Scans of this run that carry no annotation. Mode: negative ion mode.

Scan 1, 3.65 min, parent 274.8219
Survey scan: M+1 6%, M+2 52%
118.913	94
120.911	100

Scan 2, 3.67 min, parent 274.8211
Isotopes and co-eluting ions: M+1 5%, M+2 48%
118.914	100
120.911	74

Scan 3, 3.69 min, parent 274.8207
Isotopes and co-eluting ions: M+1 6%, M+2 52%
118.914	100
120.912	67

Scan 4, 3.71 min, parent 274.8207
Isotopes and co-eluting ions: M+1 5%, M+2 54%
118.914	84
120.912	100

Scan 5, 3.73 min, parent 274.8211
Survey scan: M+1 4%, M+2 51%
118.914	97
120.912	100

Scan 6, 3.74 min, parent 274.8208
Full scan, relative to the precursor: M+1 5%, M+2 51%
118.914	100
120.912	57

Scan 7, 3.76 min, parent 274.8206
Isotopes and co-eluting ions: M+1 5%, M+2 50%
118.914	71
120.912	100
274.821	21

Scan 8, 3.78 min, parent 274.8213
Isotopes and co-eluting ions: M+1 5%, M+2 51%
118.913	100
120.912	51

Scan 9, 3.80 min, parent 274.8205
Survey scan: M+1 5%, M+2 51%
118.913	50
120.912	100

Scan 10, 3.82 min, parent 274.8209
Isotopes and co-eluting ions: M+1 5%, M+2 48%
118.914	98
120.912	100

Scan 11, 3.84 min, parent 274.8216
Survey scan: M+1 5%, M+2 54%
118.914	100
119.917	14
120.912	90

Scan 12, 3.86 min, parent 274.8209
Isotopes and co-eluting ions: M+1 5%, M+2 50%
118.914	82
120.913	100
233.351	23
274.819	23

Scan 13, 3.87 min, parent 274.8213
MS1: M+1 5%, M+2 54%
118.914	65
120.912	100
274.819	10

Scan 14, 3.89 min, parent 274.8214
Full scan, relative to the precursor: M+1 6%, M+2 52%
118.914	76
120.912	100
159.833	12
274.820	19

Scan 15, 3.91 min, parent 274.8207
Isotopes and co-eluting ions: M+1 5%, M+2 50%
118.914	93
120.912	100
274.819	67

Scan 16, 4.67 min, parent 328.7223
160.845	100

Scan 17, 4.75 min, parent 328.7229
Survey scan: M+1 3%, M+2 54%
160.842	100

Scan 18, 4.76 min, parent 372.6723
160.844	100

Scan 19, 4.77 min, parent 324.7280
158.846	100

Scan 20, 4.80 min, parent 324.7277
158.845	100

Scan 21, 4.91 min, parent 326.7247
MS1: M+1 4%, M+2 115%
158.845	69
160.843	100
182.827	16
184.823	15

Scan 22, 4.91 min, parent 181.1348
100.926	100

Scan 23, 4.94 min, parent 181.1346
180.842	100

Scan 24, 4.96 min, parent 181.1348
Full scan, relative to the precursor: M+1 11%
100.929	100

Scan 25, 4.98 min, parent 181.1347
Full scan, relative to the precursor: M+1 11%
101.924	100

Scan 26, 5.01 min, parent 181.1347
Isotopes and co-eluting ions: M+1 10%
180.845	100
181.159	76

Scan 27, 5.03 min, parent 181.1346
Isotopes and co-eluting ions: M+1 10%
109.029	100

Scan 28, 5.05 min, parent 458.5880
112.986	100
182.824	52
190.897	53

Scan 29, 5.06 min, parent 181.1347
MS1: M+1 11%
180.842	100

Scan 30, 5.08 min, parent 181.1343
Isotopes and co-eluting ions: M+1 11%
180.842	100

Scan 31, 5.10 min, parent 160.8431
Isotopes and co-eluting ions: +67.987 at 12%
160.842	100

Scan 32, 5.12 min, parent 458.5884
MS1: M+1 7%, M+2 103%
294.906	100

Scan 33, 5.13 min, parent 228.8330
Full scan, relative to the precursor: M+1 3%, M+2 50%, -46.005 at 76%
122.968	100

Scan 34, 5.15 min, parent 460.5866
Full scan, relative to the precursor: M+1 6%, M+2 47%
225.047	100

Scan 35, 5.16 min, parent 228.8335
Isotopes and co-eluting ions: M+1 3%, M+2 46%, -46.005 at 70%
188.943	100

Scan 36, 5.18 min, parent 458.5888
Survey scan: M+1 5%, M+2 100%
126.905	100

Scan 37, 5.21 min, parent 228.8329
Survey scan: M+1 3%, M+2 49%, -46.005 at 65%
126.905	100

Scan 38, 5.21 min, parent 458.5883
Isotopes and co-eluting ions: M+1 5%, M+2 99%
126.903	100
291.192	62
386.144	82

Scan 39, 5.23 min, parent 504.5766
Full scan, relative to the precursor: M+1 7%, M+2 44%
112.985	100

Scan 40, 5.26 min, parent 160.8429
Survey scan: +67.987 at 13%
160.844	100

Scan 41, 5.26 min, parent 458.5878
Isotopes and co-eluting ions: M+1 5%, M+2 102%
184.821	100

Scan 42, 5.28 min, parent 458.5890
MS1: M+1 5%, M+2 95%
126.906	100

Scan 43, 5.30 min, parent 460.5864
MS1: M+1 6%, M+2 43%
252.751	100
269.213	100

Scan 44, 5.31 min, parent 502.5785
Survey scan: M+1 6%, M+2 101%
112.986	100
126.905	55
180.828	45
362.961	52

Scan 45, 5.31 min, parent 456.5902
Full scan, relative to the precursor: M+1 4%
162.841	100
174.840	59

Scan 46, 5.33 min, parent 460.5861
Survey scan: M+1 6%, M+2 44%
328.957	100

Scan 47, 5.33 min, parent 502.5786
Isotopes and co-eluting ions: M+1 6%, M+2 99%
112.986	100
184.825	22

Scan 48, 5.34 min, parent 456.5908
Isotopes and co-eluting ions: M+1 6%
162.843	100

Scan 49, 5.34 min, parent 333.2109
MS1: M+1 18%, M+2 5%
145.068	39
155.110	21
171.102	91
184.144	14
219.103	16
269.211	100
270.216	20

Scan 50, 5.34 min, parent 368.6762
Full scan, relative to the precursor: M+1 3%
126.905	8
158.844	100
160.843	48
236.753	9

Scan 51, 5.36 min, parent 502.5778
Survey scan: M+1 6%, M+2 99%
112.985	100
113.988	42

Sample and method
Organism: Asparagopsis taxiformis
Mass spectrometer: Bruker timsTOF
Time: Fall
Sampling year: 2021
Material: gametophyte thalli
This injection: site: Shikmona; fractiontype: B'
Study: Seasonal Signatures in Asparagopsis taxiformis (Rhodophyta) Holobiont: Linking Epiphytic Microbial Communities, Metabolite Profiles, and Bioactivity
